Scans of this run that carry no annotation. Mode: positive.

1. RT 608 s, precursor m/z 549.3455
<5%: 252.231
5-25%: 258.168, 180.102, 229.172
>25%: 257.165

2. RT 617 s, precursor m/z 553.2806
<5%: 481.235, 297.240, 360.287, 507.253, 453.269, 365.190, 511.269, 187.064, 274.249, 224.204, 273.157, 310.066
5-25%: 301.144, 551.353, 257.167, 509.253, 525.284, 258.167, 147.112, 252.235, 468.255, 510.258, 526.298, 259.166, 449.237, 159.122, 357.274, 149.137, 431.223, 433.234, 467.255, 247.163, 319.228, 301.207, 267.071
>25%: 553.280

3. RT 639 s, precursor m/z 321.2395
5-25%: 287.244, 113.058, 161.134, 165.091, 149.133, 157.096, 105.071, 145.098, 121.102, 201.161, 133.094, 93.076, 131.085, 147.120, 305.253, 269.214, 95.086, 119.086, 95.050, 143.039, 142.075, 114.064, 137.127, 233.099, 107.082, 177.170, 141.025, 159.108, 96.088, 107.049, 181.167, 301.196, 118.082, 115.067, 165.130
>25%: 321.237

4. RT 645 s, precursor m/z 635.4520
<5%: 618.362, 193.163, 215.012
5-25%: 357.219, 356.216, 338.209, 633.452, 327.228, 299.258, 374.224, 339.214, 335.210, 281.252, 322.244, 287.228, 336.227, 265.225, 301.254, 123.082, 161.142, 633.415, 265.149, 264.232, 335.127, 331.181, 109.104, 524.300, 155.072, 253.758, 306.361, 463.251
>25%: 355.213, 321.237, 373.226, 337.206, 635.448

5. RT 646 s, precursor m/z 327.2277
<5%: 93.070, 112.122, 116.045, 133.098, 149.046, 99.094, 131.081, 275.133, 135.040, 181.157, 211.038, 219.059, 223.201, 252.121, 106.873
5-25%: 124.085, 155.088, 195.063, 161.099, 187.008, 322.107, 121.103, 97.098, 66.893, 98.062, 182.121, 195.116, 198.191, 291.166, 145.062, 212.053, 325.222, 103.055, 121.130, 190.068
>25%: 327.227

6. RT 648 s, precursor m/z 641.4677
5-25%: 321.237, 349.264, 149.131, 155.069, 341.197, 300.260, 287.272, 253.248, 161.129, 179.142, 141.123, 371.188, 535.207, 345.244, 197.130, 552.250, 305.285, 236.159, 361.227, 281.245, 365.140, 125.093, 355.227, 579.204, 162.019, 345.175, 245.227, 291.217, 101.076, 370.280, 621.226, 139.109, 195.041
>25%: 343.219, 299.258, 344.228

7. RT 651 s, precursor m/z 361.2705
5-25%: 149.127, 133.101, 337.201, 189.126, 356.210, 181.122, 200.200, 163.153, 187.156, 162.140, 151.156, 147.117, 224.111, 177.125, 124.075, 176.154, 252.996, 355.238, 344.997, 330.239, 109.083, 207.135, 152.113, 190.159, 213.047, 332.797, 259.199, 319.256, 154.080, 254.250, 160.122, 166.161, 168.117, 236.155
>25%: 361.270, 98.974

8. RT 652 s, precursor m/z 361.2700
<5%: 202.170, 359.761, 334.242, 110.102, 157.100, 165.086, 121.119, 131.083, 177.121, 161.154, 189.077, 163.116, 338.218, 358.762, 358.788, 93.086, 189.058, 210.092
5-25%: 133.092, 149.133, 189.117, 187.064, 134.102, 109.100, 198.129, 236.153, 275.199, 203.141, 133.111, 191.111, 282.236, 246.219, 176.151, 223.198, 201.132
>25%: 361.268

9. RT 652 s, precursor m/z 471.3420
<5%: 239.176, 180.109, 133.096, 135.080, 355.222, 153.074, 191.103, 341.208, 195.138, 109.097, 318.731, 187.150, 206.118, 201.862, 211.125, 57.001, 189.124, 167.069, 225.165, 345.175, 228.121, 288.118, 323.328, 115.005, 230.158, 245.203, 273.195, 98.974
5-25%: 321.272, 151.074, 469.309, 284.091, 219.177, 137.098, 119.083
>25%: 471.342

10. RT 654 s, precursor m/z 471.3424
<5%: 251.137, 349.240, 183.096, 321.228, 405.228, 151.136, 163.113, 196.253, 457.294, 98.975, 134.077, 173.137, 175.153, 210.187, 335.263, 147.113, 159.123, 175.100
5-25%: 321.271, 91.056, 151.080, 161.126, 95.087, 322.278, 338.096, 298.257, 469.322, 115.052, 201.174, 323.303, 353.159, 119.083, 355.211, 121.098, 201.153
>25%: 471.342

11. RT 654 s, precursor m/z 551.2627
<5%: 423.253, 463.210, 508.248, 452.256, 435.215, 525.269, 464.217, 507.242, 494.237, 478.226, 449.228, 524.334, 450.239, 537.247, 147.111, 411.347, 161.136, 117.069, 424.267, 237.136
5-25%: 495.273, 524.272, 451.243, 536.241, 496.281
>25%: 551.262, 523.269

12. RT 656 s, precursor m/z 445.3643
<5%: 191.107, 427.361, 147.119, 175.146, 161.147, 190.096, 257.185, 119.086, 164.082, 177.161, 255.208, 228.005
5-25%: 149.095, 443.331, 166.093, 137.094, 120.082, 151.074, 109.098, 135.117, 167.093, 189.161, 357.282, 153.083
>25%: 165.090

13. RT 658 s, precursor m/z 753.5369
<5%: 426.347, 328.149, 612.460, 471.365, 151.074, 457.317
5-25%: 610.444, 611.439, 594.444, 165.090, 717.506, 718.520, 425.335, 293.185, 377.243, 166.084
>25%: 592.435, 593.435

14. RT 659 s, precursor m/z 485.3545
5-25%: 301.212, 259.159, 263.194, 322.269, 221.130, 149.128, 320.090, 180.101, 397.267, 395.685, 228.037, 157.107, 205.023, 367.355, 173.135, 353.259, 475.927, 181.110, 237.173, 327.127, 433.307, 125.066, 131.044, 144.997, 187.069, 243.791, 319.138, 320.297, 326.161, 335.245, 462.797, 194.117, 201.127
>25%: 485.356, 483.341, 321.278

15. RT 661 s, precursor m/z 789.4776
<5%: 242.153, 789.486, 389.835, 433.282
5-25%: 404.216, 155.068, 402.335, 451.261, 450.235, 451.280, 487.366, 111.042, 408.241, 397.209, 787.496
>25%: 406.235, 407.239

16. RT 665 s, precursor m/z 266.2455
<5%: 97.062, 105.038, 140.099, 210.914, 217.028
5-25%: 112.077, 179.179, 264.230, 163.116, 138.088, 103.054, 105.000, 181.164, 180.130, 148.041, 119.088, 154.119, 163.146, 192.959, 149.095, 147.109, 163.022, 81.980, 145.064, 173.093, 241.025, 252.177, 109.103, 182.158, 95.086, 102.970, 175.145, 196.192, 207.215, 161.998
>25%: 266.245

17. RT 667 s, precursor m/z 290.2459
5-25%: 112.076, 140.105, 194.156, 115.052, 166.120, 124.114, 138.100, 118.073, 177.154, 145.104, 179.129, 147.116, 109.076, 262.247, 137.913, 208.143, 179.041, 91.058, 156.100, 148.120, 180.176, 185.129, 258.048, 130.079, 135.114, 151.105, 201.080, 86.863, 107.083, 108.051, 126.088, 131.124, 199.082, 106.083, 121.103
>25%: 290.246

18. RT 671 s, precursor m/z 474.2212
5-25%: 165.088, 471.348, 315.233, 295.202, 450.141, 153.133, 107.082, 157.089, 237.133, 265.129, 295.937, 112.931, 232.179, 256.131, 265.088, 105.072, 125.097, 137.096, 118.917, 135.070, 143.086, 175.113, 207.148, 315.188, 119.060, 122.109, 164.099, 201.167, 356.256, 425.325, 445.250, 294.168
>25%: 474.219, 149.095, 95.081, 471.323

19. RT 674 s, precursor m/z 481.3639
5-25%: 225.084, 166.088, 153.011, 131.083, 451.347, 257.119, 319.312, 185.121, 256.219, 167.096, 463.337, 175.146, 179.070, 354.332, 371.255, 411.336, 191.113, 332.278, 222.029, 233.132, 465.358, 467.349, 153.912, 175.108, 314.221, 319.227, 180.101, 194.863, 385.873, 459.225, 138.141, 121.061, 236.176
>25%: 481.357, 479.340, 165.090

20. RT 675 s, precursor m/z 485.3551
5-25%: 483.342, 483.383, 482.368, 238.090, 469.333, 172.086, 288.236, 482.965, 56.083, 304.169, 230.212, 179.174, 321.275, 95.085, 223.108, 299.050, 330.137, 483.255, 135.104, 137.090, 143.090, 149.131, 180.101, 235.127, 165.084, 199.137, 234.195, 235.240, 255.194, 270.153, 360.208, 149.087, 265.975, 279.252, 287.157
>25%: 485.356

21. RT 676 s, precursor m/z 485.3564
<5%: 319.262, 163.143, 171.093, 483.294, 179.144, 126.846, 338.323, 458.969, 121.095, 245.148, 343.355, 109.097, 139.117, 193.191, 364.101, 119.080, 206.200, 295.117, 482.349, 117.090, 342.710, 95.083, 107.086, 217.127, 232.165, 241.056, 255.216, 467.406, 145.064
5-25%: 483.368, 321.278, 146.107, 313.207, 483.231, 161.131
>25%: 485.356

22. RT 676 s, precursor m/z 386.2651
<5%: 188.078, 123.053, 192.132, 186.096, 149.057, 384.254, 125.097, 191.106
5-25%: 313.172, 131.049, 161.057, 133.057, 147.082, 145.063, 136.049, 157.061, 177.088, 264.228, 162.061, 170.004, 117.068, 119.086, 103.053
>25%: 135.043

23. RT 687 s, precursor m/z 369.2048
5-25%: 327.223, 155.135, 172.985, 133.097, 321.112, 144.963, 141.964, 135.043, 156.982, 167.177, 268.248, 159.937, 162.933, 96.954, 101.004, 137.134, 175.000, 236.990, 188.089, 244.071, 254.122, 367.320, 61.068, 105.002, 123.080, 138.125, 145.028, 245.224, 248.199, 189.009, 191.135, 241.043, 234.998, 367.240, 105.033
>25%: 369.205

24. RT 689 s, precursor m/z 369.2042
5-25%: 144.970, 167.027, 320.869, 234.846, 225.176, 116.933, 295.061, 251.101, 194.131, 299.235, 135.037, 181.051, 180.947, 305.137, 125.125, 237.060, 175.999, 146.030, 220.107, 296.063, 204.232, 130.832, 224.773, 239.164, 146.955, 172.030, 185.083, 161.044, 164.109, 198.114, 116.983, 135.942, 162.104, 262.221, 146.990
>25%: 369.202

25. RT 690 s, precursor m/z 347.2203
5-25%: 89.004, 309.223, 161.024, 119.015, 115.020, 144.959, 105.039, 117.954, 134.037, 163.069, 166.132, 186.977, 219.017, 341.100, 121.107, 149.094, 163.016, 133.100, 216.972, 244.832, 255.155, 109.103, 144.016, 230.118, 106.000, 129.069, 269.225, 157.062, 179.104, 179.136, 216.053, 288.238, 106.994
>25%: 105.000, 143.015, 133.030

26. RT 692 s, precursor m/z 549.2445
<5%: 461.195, 419.228, 421.236, 478.246, 477.241, 494.253, 475.200, 515.250, 175.156, 434.199, 495.262, 528.481, 546.471, 469.328, 504.226, 531.252, 269.096, 447.317, 248.093, 302.169, 492.213, 107.082, 509.257, 519.238, 520.244, 392.417, 331.219, 531.285
5-25%: 493.260, 522.253, 523.262, 433.201, 447.213, 449.236
>25%: 549.244, 521.249

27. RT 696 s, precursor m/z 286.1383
5-25%: 147.114, 171.045, 133.104, 213.163, 117.070, 135.080, 121.103, 163.103, 217.197, 151.103, 269.222, 159.039, 171.109, 161.092, 173.057, 286.136, 217.153, 231.171, 159.082, 159.122, 96.974, 231.189, 249.061, 199.149, 203.171, 110.105, 119.088, 164.984, 174.095, 105.035
>25%: 201.050, 135.041, 115.053, 143.048, 202.059, 95.083

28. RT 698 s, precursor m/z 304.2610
5-25%: 149.129, 126.091, 151.147, 107.045, 121.098, 145.097, 187.152, 147.115, 150.098, 133.107, 159.119, 117.070, 170.994, 91.056, 181.137, 205.162, 201.861, 161.131, 177.167, 112.105, 123.116, 102.055, 107.086, 93.069, 123.082, 229.190, 136.110, 189.137, 217.018, 130.065, 164.107, 181.111
>25%: 304.258, 287.230, 98.058, 201.164

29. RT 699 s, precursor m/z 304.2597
5-25%: 57.007, 268.232, 201.160, 147.117, 107.049, 171.123, 161.097, 118.077, 139.091, 126.091, 91.053, 204.980, 152.104, 194.910, 146.105, 195.118, 226.045, 123.113, 151.111, 165.124, 178.079, 162.137, 236.231, 99.062, 220.075, 174.085, 166.123, 172.121
>25%: 304.259, 180.101, 159.111, 135.118, 98.060, 136.075, 107.089, 109.102

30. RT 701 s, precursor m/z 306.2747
5-25%: 154.121, 135.116, 163.147, 109.101, 304.260, 105.068, 208.167, 121.099, 107.086, 145.094, 166.118, 168.134, 201.166, 147.108, 119.090, 92.066, 133.065, 180.130, 153.121, 123.079, 180.102, 173.124, 162.111, 99.064, 222.191, 174.141, 208.888, 270.231, 151.069, 113.061, 131.085, 124.075, 259.258, 278.286, 167.126
>25%: 306.275

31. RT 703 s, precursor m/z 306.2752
5-25%: 250.209, 304.256, 109.099, 149.093, 145.101, 95.085, 112.074, 154.118, 187.142, 121.100, 107.079, 168.131, 201.160, 180.106, 194.154, 152.105, 107.044, 62.945, 117.068, 149.131, 259.233, 50.960, 174.130, 96.082, 120.842, 180.136, 287.233, 159.117, 163.146, 227.178, 153.108, 130.071, 147.120, 202.160, 269.215
>25%: 306.274

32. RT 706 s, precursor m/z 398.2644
<5%: 109.103, 149.058, 179.154, 278.226, 102.848
5-25%: 136.046, 313.176, 161.057, 98.095, 159.079, 131.046, 135.116, 276.228, 112.074, 177.089, 174.988, 145.105, 287.233, 190.081, 131.083, 171.078, 166.119, 316.189, 138.090, 240.114, 232.087, 277.229, 209.837, 192.138, 173.087, 195.142, 247.207, 173.105, 188.112
>25%: 398.265, 135.043

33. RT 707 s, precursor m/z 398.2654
<5%: 107.080, 313.176, 335.713, 98.126, 190.083, 150.139, 149.019, 149.127, 361.260, 158.070, 176.077, 203.088, 85.931, 109.102, 111.995, 134.064, 225.084, 256.120
5-25%: 276.228, 98.096, 131.048, 175.074, 157.061, 136.046, 129.074, 112.074, 117.068, 169.117, 135.115, 163.152, 137.053, 163.069, 315.186
>25%: 135.042, 398.262, 161.054

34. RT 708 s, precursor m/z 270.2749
5-25%: 218.131, 105.066, 145.096, 215.141, 173.061, 230.193, 202.101, 149.096, 164.127, 159.114, 223.095, 217.027, 171.126, 226.101, 144.134, 111.080, 197.121, 154.081, 258.193, 91.052, 93.068, 189.169, 214.036, 133.097, 230.130, 116.104, 209.135, 240.127, 254.095, 126.969, 143.088, 123.081, 207.889, 174.061, 238.982
>25%: 270.275

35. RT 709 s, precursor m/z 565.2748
5-25%: 507.220, 209.036, 533.234, 326.124, 104.124, 537.283, 563.242, 422.062, 500.139, 334.952, 326.163, 483.334, 491.245, 178.097, 235.144, 562.131, 279.102, 213.135, 474.344, 190.146, 299.132, 143.079, 363.264, 512.786, 144.081, 203.128, 363.171, 486.341, 151.062, 283.195, 304.095, 330.142, 223.235, 349.168, 318.221
>25%: 565.272

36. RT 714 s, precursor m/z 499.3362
5-25%: 95.088, 386.137, 137.126, 227.115, 127.110, 202.098, 345.175, 332.251, 312.095, 131.087, 267.028, 290.740, 352.097, 449.292, 123.077, 241.206, 292.115, 307.258, 247.163, 394.276, 422.046, 180.100, 183.118, 254.165, 490.290, 219.208, 271.140, 471.115, 137.059, 265.109, 129.078, 151.108, 211.080, 496.183
>25%: 499.332, 497.363

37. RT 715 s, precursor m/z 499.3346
5-25%: 497.334, 497.365, 272.976, 223.163, 209.112, 168.100, 355.090, 219.166, 112.071, 151.072, 185.139, 325.277, 189.117, 497.406, 295.184, 136.079, 165.154, 342.146, 345.223, 155.040, 265.050, 132.062, 141.050, 297.243, 378.109, 155.134, 91.057, 110.074, 127.049, 293.063, 203.167, 361.222, 179.982, 216.026, 306.084
>25%: 499.334

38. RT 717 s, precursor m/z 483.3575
>25%: 481.367, 166.091, 193.151, 149.142, 200.117, 204.996, 105.063, 229.750, 300.115, 305.070, 384.125, 327.141, 209.063, 284.746, 210.045, 177.970, 305.098, 467.211, 148.077, 373.156, 218.065, 187.010, 123.051, 253.174, 259.178, 343.206, 170.991, 188.014, 191.145, 238.031, 314.976, 399.238, 453.361, 258.209, 335.207, 125.092

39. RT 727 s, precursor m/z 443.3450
<5%: 149.134, 121.099, 105.068
5-25%: 150.096, 165.083
>25%: 149.094

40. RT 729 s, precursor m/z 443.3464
<5%: 192.108, 199.107, 231.136, 219.142, 271.207, 203.106, 386.180
5-25%: 150.098, 191.105, 205.116, 177.088, 233.152, 187.106, 427.353, 245.150, 191.135, 189.129, 121.102, 166.091
>25%: 149.094, 165.089

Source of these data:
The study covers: Homo sapiens, Rattus norvegicus
Acquired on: maXis
Preparation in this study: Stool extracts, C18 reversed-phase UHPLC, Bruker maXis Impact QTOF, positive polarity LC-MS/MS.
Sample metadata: method: C18 RP-UHPLC, positive mode, Bruker maXis Impact; material: stool
Study: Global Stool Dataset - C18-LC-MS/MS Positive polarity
